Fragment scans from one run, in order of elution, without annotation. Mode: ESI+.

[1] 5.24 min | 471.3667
135.115 2
179.144 2
239.132 3
411.382 2
437.344 10
438.339 3
455.348 9
455.387 2
469.302 2
471.364 100

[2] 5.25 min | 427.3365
89.054 2
149.128 3
151.094 3
219.172 2
347.314 2
381.315 5
411.361 13
412.350 3
425.311 3
427.338 100

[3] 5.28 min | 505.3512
180.978 2
184.006 3
249.149 2
367.196 2
456.188 3
502.323 3
502.384 7
503.336 7
503.380 6
505.351 100

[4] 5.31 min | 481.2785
89.055 5
133.082 5
221.115 5
425.344 6
443.312 5
443.354 15
444.360 6
479.353 18
479.399 7
481.276 100

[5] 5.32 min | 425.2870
177.087 2
191.111 2
203.183 2
233.147 2
284.242 3
285.168 2
341.238 2
367.254 2
423.256 2
425.287 100

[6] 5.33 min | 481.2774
182.084 10
207.097 47
208.096 17
295.232 10
443.351 22
461.351 11
478.357 13
479.263 100
479.320 30
481.278 45

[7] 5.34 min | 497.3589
183.174 21
277.213 34
381.276 24
413.322 11
414.325 34
430.335 11
494.337 12
495.334 27
495.356 28
497.359 100

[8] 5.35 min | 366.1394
133.094 4
191.182 4
203.023 4
235.245 4
241.063 5
243.097 8
279.113 4
344.178 7
363.127 4
366.141 100

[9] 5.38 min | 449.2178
83.073 5
97.098 4
299.276 5
340.273 5
366.185 5
431.345 8
434.353 4
435.328 5
447.316 10
449.219 100

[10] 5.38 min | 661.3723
99.045 3
115.075 4
233.153 3
251.243 3
337.106 100
338.107 37
339.113 3
347.254 13
658.472 5
659.444 15

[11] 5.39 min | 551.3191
449.245 2
450.238 2
451.270 3
477.247 3
493.228 3
548.384 3
548.565 2
549.309 8
549.377 6
551.318 100

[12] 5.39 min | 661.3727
337.106 100
338.107 37
347.215 12
347.249 32
348.259 13
349.201 13
438.277 12
468.336 12
658.435 19
659.428 36

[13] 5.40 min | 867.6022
551.318 100
552.334 17
553.325 19
863.557 31
863.604 38
864.577 20
865.453 10
865.565 25
865.627 18
867.603 91

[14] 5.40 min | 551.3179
167.102 3
337.115 3
450.258 3
493.230 3
548.384 4
548.609 3
549.307 8
549.375 14
549.606 3
551.322 100

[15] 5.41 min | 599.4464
117.088 7
157.098 5
186.122 7
215.145 6
331.211 3
365.145 7
596.423 4
597.371 5
597.428 10
599.450 100

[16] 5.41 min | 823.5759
319.201 8
337.101 11
359.221 7
509.346 7
819.532 13
819.581 17
820.554 18
821.415 7
821.542 14
823.575 100

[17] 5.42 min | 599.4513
117.087 8
175.128 10
186.122 17
215.143 8
244.163 11
505.325 7
596.393 9
597.353 8
597.409 21
599.445 100

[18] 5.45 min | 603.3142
115.070 1
117.086 2
175.130 1
185.110 1
215.141 3
244.157 1
483.364 1
601.407 4
601.483 2
603.315 100

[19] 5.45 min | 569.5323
89.053 7
133.083 9
143.073 7
506.160 7
566.390 11
567.284 8
567.364 30
567.384 28
567.431 19
569.532 100

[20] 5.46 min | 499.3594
175.150 5
195.096 3
273.145 3
287.139 3
307.233 4
313.275 4
334.171 3
496.345 10
497.362 37
499.360 100

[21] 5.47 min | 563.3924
165.085 14
207.134 53
249.147 13
266.145 12
267.155 23
298.137 21
409.260 17
560.421 100
561.423 33
563.398 45

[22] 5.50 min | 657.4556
247.174 6
321.129 5
353.285 4
441.360 4
526.336 5
579.334 6
655.400 6
655.458 6
655.866 5
657.455 100

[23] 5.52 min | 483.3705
125.095 3
135.077 4
171.099 4
189.113 8
227.124 5
239.231 3
397.307 4
446.372 3
481.352 100
483.373 80

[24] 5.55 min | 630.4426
117.088 38
157.099 29
175.128 57
186.123 100
215.144 85
244.165 58
389.253 26
425.375 33
627.442 45
628.464 46

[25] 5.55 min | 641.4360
117.087 5
215.147 6
325.200 11
327.159 4
337.111 7
391.301 4
563.382 5
639.302 5
639.408 7
641.434 100

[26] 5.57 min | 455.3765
173.131 9
183.100 16
191.177 14
327.271 9
393.167 8
435.329 14
452.325 10
453.328 33
453.349 32
455.371 100

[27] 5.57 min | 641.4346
325.202 9
337.101 17
367.204 6
380.243 7
638.438 8
639.437 7
639.482 8
639.546 12
639.621 4
641.439 100

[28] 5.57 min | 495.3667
149.086 12
277.215 31
295.213 13
381.274 67
423.285 31
439.320 11
439.340 13
446.329 11
493.330 14
495.372 100

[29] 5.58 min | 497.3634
239.119 12
339.286 25
381.275 52
382.281 44
407.354 15
439.320 18
481.387 11
495.345 37
495.378 23
497.362 100

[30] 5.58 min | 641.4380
99.076 13
175.132 18
244.166 19
325.200 28
337.096 18
467.373 14
638.432 15
638.465 16
639.454 19
641.434 100

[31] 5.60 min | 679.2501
233.079 5
337.102 45
338.104 13
339.111 5
365.137 100
366.143 20
675.471 7
676.449 5
676.946 4
677.447 11

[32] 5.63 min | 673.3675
248.906 11
337.107 19
365.138 17
407.201 19
433.303 17
520.015 12
670.454 100
670.956 80
671.466 62
673.373 89

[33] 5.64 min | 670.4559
365.135 25
407.199 9
667.455 25
667.514 15
667.785 56
668.116 19
668.383 13
668.445 22
668.784 11
670.456 100

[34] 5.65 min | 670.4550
245.149 4
284.284 4
667.123 6
667.450 39
667.502 10
667.782 24
668.118 23
668.466 15
668.517 4
670.454 100

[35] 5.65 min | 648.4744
87.039 5
99.073 5
108.083 5
117.087 14
137.102 6
175.131 19
233.173 10
291.216 5
337.104 100
338.110 18

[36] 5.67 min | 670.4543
355.067 4
365.128 6
389.277 4
401.216 6
443.353 4
667.447 20
667.787 18
668.126 14
668.459 8
670.457 100

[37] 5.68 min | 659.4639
117.085 55
157.101 52
175.132 43
186.123 100
215.145 74
273.195 37
331.209 35
438.791 32
467.307 45
657.473 65

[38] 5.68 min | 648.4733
108.082 15
115.073 11
117.086 20
157.121 6
175.130 14
195.146 6
204.151 8
233.175 11
337.104 100
338.105 9

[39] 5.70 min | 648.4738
99.076 6
108.082 12
115.070 6
117.087 22
145.118 6
166.124 11
175.130 15
233.176 10
337.104 100
338.108 11

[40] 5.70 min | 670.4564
145.120 9
667.089 5
667.454 56
667.511 16
667.784 38
668.119 26
668.397 5
668.449 12
668.489 7
670.456 100

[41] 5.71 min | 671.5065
667.786 34
667.973 6
668.117 6
668.455 19
668.511 7
668.791 6
669.153 6
669.454 33
669.951 40
671.506 100

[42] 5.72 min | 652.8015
99.075 3
108.082 2
166.125 4
175.130 4
186.123 2
215.147 4
337.105 100
338.108 11
649.434 3
650.431 3

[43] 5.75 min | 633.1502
118.092 6
147.113 8
225.064 9
285.010 6
373.087 6
629.457 29
630.457 10
631.422 10
631.460 10
633.151 100

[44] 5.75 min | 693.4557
199.082 8
227.124 10
366.140 15
459.318 11
505.349 13
678.505 8
690.432 8
691.450 29
691.497 24
693.463 100

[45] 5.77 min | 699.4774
157.106 7
215.144 6
227.128 9
337.107 6
415.221 8
679.486 7
680.489 6
697.465 10
697.631 7
699.477 100

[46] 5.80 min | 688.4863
101.090 38
117.088 57
157.100 35
175.129 37
186.123 64
215.145 100
244.166 36
505.337 30
685.480 36
686.451 36

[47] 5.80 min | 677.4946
108.082 20
117.088 25
137.105 27
175.132 30
204.152 17
233.174 20
291.216 16
337.104 58
365.137 100
366.140 27

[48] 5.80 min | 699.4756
175.102 2
337.104 3
404.236 2
641.469 2
685.513 2
697.412 2
697.532 2
697.556 2
697.594 2
699.477 100

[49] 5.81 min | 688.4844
117.088 74
175.130 39
186.124 100
215.144 94
244.163 77
302.208 47
389.258 42
447.292 52
505.339 36
686.445 44

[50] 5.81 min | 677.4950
99.076 8
108.081 15
117.088 10
137.103 12
166.126 7
175.130 24
233.174 13
337.105 31
365.135 100
366.137 8

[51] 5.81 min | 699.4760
117.087 1
186.122 1
369.227 1
389.262 2
411.374 1
665.519 1
697.006 3
697.420 1
697.513 2
699.477 100

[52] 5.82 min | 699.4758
117.086 2
186.135 2
337.091 3
389.244 3
392.172 2
696.488 4
696.560 3
696.602 2
697.486 3
699.475 100

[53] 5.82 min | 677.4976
108.083 15
117.085 19
137.102 12
157.123 9
175.129 21
204.154 13
262.197 11
337.104 55
365.136 100
366.140 22

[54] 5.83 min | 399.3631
145.097 21
159.114 38
177.121 18
213.164 19
339.309 18
367.994 23
381.359 71
382.352 19
397.347 26
399.367 100

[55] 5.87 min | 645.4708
87.040 22
99.074 29
108.081 74
115.073 22
117.087 100
137.103 30
166.126 33
175.129 91
195.145 29
337.104 32

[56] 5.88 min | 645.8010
99.076 24
108.079 29
117.088 100
137.105 24
166.127 30
175.129 30
176.134 17
195.146 15
337.104 42
643.470 23

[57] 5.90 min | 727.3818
117.088 3
337.105 100
338.108 22
339.117 3
413.277 3
724.470 5
724.967 3
725.474 4
725.552 2

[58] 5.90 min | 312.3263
88.070 3
99.038 3
133.974 4
148.957 3
149.059 14
150.061 4
155.102 3
209.114 3
299.671 4
312.329 100

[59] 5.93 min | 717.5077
117.087 73
175.132 71
186.121 100
215.144 48
233.171 38
244.164 55
273.186 54
389.252 61
447.294 78
563.374 56

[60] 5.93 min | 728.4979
117.087 3
166.122 3
186.121 3
214.135 2
233.177 3
244.166 3
273.187 3
337.104 10
726.024 3
728.497 100

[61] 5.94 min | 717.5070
117.087 71
157.104 66
175.131 100
186.124 97
215.146 87
244.164 82
273.187 60
447.289 50
505.334 74
563.379 58

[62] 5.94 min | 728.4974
108.083 3
117.087 6
175.131 4
186.120 2
215.145 3
337.105 3
724.509 2
724.966 2
725.550 2
728.498 100

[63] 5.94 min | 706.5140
99.076 34
108.082 34
117.088 66
137.105 40
175.130 96
204.152 58
233.173 99
291.216 34
365.138 100
703.464 28

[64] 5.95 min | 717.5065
117.087 53
175.130 44
185.114 43
186.122 96
215.144 100
244.165 65
302.213 66
389.258 41
447.288 52
563.379 51

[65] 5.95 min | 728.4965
117.086 5
137.101 2
175.133 4
195.805 2
233.182 2
337.105 2
337.246 2
726.013 2
726.520 3
728.495 100

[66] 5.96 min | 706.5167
108.082 52
115.071 41
117.087 82
137.104 39
166.124 52
175.131 89
204.154 87
233.171 100
262.195 47
365.136 91

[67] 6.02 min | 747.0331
117.086 24
175.130 18
186.122 16
233.173 13
302.208 13
743.564 88
744.566 57
744.839 62
745.174 100
745.511 94

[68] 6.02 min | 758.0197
117.088 9
175.132 14
233.172 9
337.112 9
729.492 11
755.491 10
755.543 9
755.598 22
756.515 9
758.024 100

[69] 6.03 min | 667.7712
108.084 97
117.087 93
137.105 100
175.133 59
176.135 75
195.149 62
325.209 52
351.176 66
438.792 52
665.505 59

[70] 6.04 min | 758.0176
117.084 7
137.100 3
175.130 4
291.213 4
315.226 3
447.296 4
505.330 3
679.448 3
755.571 9
758.020 100

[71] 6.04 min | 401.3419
135.115 14
149.983 10
163.071 17
275.266 20
368.994 11
378.001 13
379.000 14
399.190 12
399.311 64
401.345 100

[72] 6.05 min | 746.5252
117.086 54
157.121 43
175.134 40
186.123 100
215.142 61
244.164 57
273.186 58
331.230 41
447.292 44
744.843 99

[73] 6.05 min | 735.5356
99.074 41
108.081 53
117.087 100
137.102 35
157.121 43
166.126 95
175.131 73
204.153 63
233.173 99
262.192 50

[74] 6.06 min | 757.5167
87.040 2
157.117 3
186.123 2
365.132 2
505.339 2
754.533 2
755.037 4
755.542 5
755.602 3
757.518 100

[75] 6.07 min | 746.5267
117.088 47
175.133 41
186.121 50
215.143 57
233.173 50
244.163 48
273.186 32
505.334 47
563.376 36
744.846 100

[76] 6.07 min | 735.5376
99.075 41
115.070 28
117.087 70
137.103 30
166.124 67
175.129 93
204.153 70
233.173 100
262.194 37
291.217 48

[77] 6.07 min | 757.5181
185.111 1
206.138 1
302.209 1
331.212 1
337.106 2
621.418 2
754.536 2
755.045 2
755.547 2
757.519 100

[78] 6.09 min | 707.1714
308.209 6
357.074 5
365.136 100
366.146 24
636.559 6
703.514 8
705.385 6
705.491 9
705.566 7
707.173 18

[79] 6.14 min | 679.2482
99.075 3
117.092 3
337.105 52
338.110 15
365.136 100
366.138 24
389.252 4
437.784 3
677.122 3
677.470 8

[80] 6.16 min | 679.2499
117.089 5
261.114 5
337.106 47
338.105 9
365.136 100
366.139 14
367.147 5
438.289 5
447.296 4
677.490 8

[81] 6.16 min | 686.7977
137.105 17
265.103 17
282.278 19
331.231 23
429.258 29
561.836 18
666.642 18
667.642 41
684.646 32
686.807 100

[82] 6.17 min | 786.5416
365.135 41
366.145 10
783.538 47
783.609 11
783.870 22
784.065 9
784.206 20
784.546 9
784.874 8
786.541 100

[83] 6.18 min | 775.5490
117.087 53
186.121 74
215.144 100
244.166 65
273.187 95
302.205 61
331.225 48
337.104 50
447.293 83
563.376 53

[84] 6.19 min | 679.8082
186.124 4
337.104 29
338.103 6
365.137 100
366.141 21
437.291 4
438.285 5
467.311 6
677.121 4
677.470 3

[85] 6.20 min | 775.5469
117.088 39
186.122 100
215.143 52
244.162 39
273.187 43
389.251 44
447.291 33
505.336 36
563.380 38
621.417 46

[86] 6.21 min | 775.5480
117.087 79
186.122 78
215.143 63
244.167 71
273.185 100
302.208 60
389.251 39
447.297 53
505.334 40
621.419 39

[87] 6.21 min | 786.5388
365.137 3
366.140 2
563.375 1
783.538 5
783.868 7
784.055 2
784.207 6
784.551 6
784.997 1
786.538 100

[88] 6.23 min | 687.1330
101.089 7
108.082 8
117.090 10
137.106 9
166.125 11
604.445 6
684.648 11
685.439 17
685.477 13
687.138 100

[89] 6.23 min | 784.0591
137.104 38
186.121 41
302.207 80
365.132 100
447.294 47
780.542 46
781.183 59
781.572 61
782.187 74
784.057 58

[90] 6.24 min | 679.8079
244.170 6
247.830 5
337.105 46
338.114 11
365.135 100
366.140 29
367.140 5
380.244 5
467.308 8
677.113 5

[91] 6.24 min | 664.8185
117.087 100
137.106 29
157.118 44
166.127 43
175.130 87
233.174 46
337.109 25
365.137 26
661.351 26
662.359 29

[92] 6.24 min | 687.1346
273.203 5
302.202 4
447.292 4
517.397 4
604.458 6
679.446 4
684.657 5
685.137 5
685.430 11
687.136 100

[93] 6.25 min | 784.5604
117.086 100
337.106 40
365.136 84
366.146 38
447.293 38
561.375 42
780.513 44
781.607 59
782.546 36
784.550 72

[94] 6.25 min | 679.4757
186.122 6
247.831 6
273.182 6
305.874 5
337.106 42
338.109 7
365.138 100
366.141 16
677.112 6
677.456 8

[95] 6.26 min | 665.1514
99.075 38
108.081 35
115.071 37
117.087 99
175.131 100
204.151 20
233.174 56
291.217 35
663.463 28
663.517 43

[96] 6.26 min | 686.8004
108.081 8
117.090 14
377.220 9
430.306 8
458.303 6
467.297 7
603.444 14
604.442 9
684.564 7
686.804 100

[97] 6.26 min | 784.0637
117.093 80
175.124 51
365.128 77
621.420 70
679.467 75
780.471 55
781.187 67
781.607 60
782.542 52
784.055 100

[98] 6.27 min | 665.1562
99.075 24
108.081 38
115.071 42
117.087 100
137.104 53
166.126 35
175.129 77
233.174 34
663.456 32
663.548 27

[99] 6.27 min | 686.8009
117.087 8
227.131 6
337.099 10
425.308 4
603.443 7
604.447 9
677.176 5
684.568 5
684.662 6
686.805 100

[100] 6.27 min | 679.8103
186.122 5
306.206 6
337.104 51
338.114 12
365.136 100
366.139 20
367.145 6
371.241 7
525.344 6
603.443 5

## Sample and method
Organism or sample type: Homo sapiens
Mass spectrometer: maXis
Study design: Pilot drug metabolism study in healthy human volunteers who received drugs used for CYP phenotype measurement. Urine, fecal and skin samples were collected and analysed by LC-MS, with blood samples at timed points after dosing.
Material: skin
Clinical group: healthy
Title: DrugMetabolism
MassIVE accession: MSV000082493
